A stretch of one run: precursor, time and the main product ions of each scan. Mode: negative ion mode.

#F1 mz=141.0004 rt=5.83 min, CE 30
- S [>30%]: 73.2297,75.7234,104.4782,114.0087

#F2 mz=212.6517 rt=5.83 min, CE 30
- S [>30%]: 92.0493,136.0426,141.0004,146.0965,147.1001,148.1122,149.1157
- M [10-30%]: 93.0527,142.0035,156.0116
- W [<10%]: 134.0270,137.0456,157.0149

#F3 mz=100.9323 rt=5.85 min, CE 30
- S [>30%]: 99.9246,100.9323

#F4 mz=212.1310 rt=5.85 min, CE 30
- S [>30%]: 146.0966,148.1123
- M [10-30%]: 92.0494,136.0427,141.0005,156.0116
- W [<10%]: 134.0271

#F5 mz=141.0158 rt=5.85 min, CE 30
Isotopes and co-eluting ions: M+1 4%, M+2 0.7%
- S [>30%]: 82.0532,136.1905,141.0197

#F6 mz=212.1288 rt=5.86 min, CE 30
- S [>30%]: 141.0005,146.0966,148.1121
- M [10-30%]: 92.0493,136.0427,156.0114

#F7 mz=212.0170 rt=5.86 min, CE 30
- S [>30%]: 92.0493,146.0965,148.1121
- M [10-30%]: 136.0427,141.0004,156.0117
- W [<10%]: 134.0271

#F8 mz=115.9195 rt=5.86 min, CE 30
- S [>30%]: 89.0133,115.9196
- W [<10%]: 99.9248

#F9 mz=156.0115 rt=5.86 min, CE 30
- S [>30%]: 92.0494,156.0115
- W [<10%]: 78.9721,79.9798

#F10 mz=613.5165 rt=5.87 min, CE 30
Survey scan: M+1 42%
- S [>30%]: 481.2988,553.5319
- M [10-30%]: 259.7150,276.9116,287.0755,304.2249,304.2587,480.2964,608.5404

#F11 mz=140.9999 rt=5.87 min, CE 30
- S [>30%]: 75.2120,90.6859

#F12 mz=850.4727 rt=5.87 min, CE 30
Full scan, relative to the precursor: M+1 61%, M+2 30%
- S [>30%]: 78.9578,179.8913,196.8941,267.2698,303.2316,403.2620,530.2391,790.4257,850.4705
- M [10-30%]: 99.9246,115.9196,141.9592,305.2484,487.1909,832.4578
- W [<10%]: 100.9321,114.9482,163.8960,165.9136,178.8845,180.8989,205.9309,219.9234,259.2441,421.2709,488.1990,564.2387,665.7584

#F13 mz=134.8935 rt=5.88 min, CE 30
- S [>30%]: 134.8936
- W [<10%]: 134.8645

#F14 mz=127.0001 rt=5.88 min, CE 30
- S [>30%]: 74.0857,74.9507,94.0776,100.9913,101.9748,104.0771,107.0809,124.8442

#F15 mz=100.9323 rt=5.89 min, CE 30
- S [>30%]: 99.9246,100.9324

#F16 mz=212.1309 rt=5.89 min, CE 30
- S [>30%]: 92.0493,146.0966,148.1122
- M [10-30%]: 136.0427,141.0005,156.0115

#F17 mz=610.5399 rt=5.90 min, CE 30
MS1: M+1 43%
- S [>30%]: 294.2803,550.5259
- M [10-30%]: 268.2654
- W [<10%]: 78.9886,169.1174,237.2226,251.2389,263.2372,269.2477,297.2923,310.2762,312.3104,475.9509,502.5038,518.4968,520.5170,564.5353

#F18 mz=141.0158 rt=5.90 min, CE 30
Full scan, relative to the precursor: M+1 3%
- S [>30%]: 74.2777,99.8323,141.0192

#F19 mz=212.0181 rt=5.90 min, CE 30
- S [>30%]: 141.0004,146.0965,148.1122
- M [10-30%]: 92.0493,136.0426,156.0115
- W [<10%]: 134.0269

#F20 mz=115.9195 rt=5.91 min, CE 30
- S [>30%]: 89.0133,115.9197
- M [10-30%]: 93.0622,99.9249

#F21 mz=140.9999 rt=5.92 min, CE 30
- S [>30%]: 137.8555

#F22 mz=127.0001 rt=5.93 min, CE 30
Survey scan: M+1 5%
- S [>30%]: 101.1858,102.1417,102.7980,106.7044,112.3146

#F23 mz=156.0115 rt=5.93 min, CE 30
- S [>30%]: 92.0493,156.0116
- W [<10%]: 78.9723,79.9803,129.0442

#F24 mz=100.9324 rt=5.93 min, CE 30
- S [>30%]: 100.9324
- W [<10%]: 79.4345,97.3455

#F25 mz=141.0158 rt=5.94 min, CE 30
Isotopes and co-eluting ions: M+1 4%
- S [>30%]: 76.6434,123.4878,141.0190

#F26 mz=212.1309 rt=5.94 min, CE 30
- S [>30%]: 141.0005,146.0965,148.1121
- M [10-30%]: 92.0493,136.0427,156.0114
- W [<10%]: 134.0268

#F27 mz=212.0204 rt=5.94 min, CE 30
- S [>30%]: 146.0966,148.1122
- M [10-30%]: 92.0494,136.0427,141.0006,156.0116

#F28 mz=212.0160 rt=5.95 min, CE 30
- S [>30%]: 92.0493,141.0005,146.0965,148.1122
- M [10-30%]: 136.0426,156.0116

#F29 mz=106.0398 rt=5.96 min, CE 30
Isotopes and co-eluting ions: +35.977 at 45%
- S [>30%]: 106.0400
- W [<10%]: 71.2869,96.9814

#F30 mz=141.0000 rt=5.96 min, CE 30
- S [>30%]: 114.0085,116.8571

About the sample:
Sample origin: Homo sapiens
MS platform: Thermo Q Exactive HF hybrid Orbitrap
Study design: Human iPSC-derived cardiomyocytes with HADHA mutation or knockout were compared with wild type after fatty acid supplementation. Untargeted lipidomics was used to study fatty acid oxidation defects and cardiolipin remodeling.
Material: iPSC-derived cardiomyocytes
Treatment: fatty acid supplementation
Time: 12 days
Genotype: wild type
Method: reversed phase C18, negative mode
Mass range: lowmz
Study: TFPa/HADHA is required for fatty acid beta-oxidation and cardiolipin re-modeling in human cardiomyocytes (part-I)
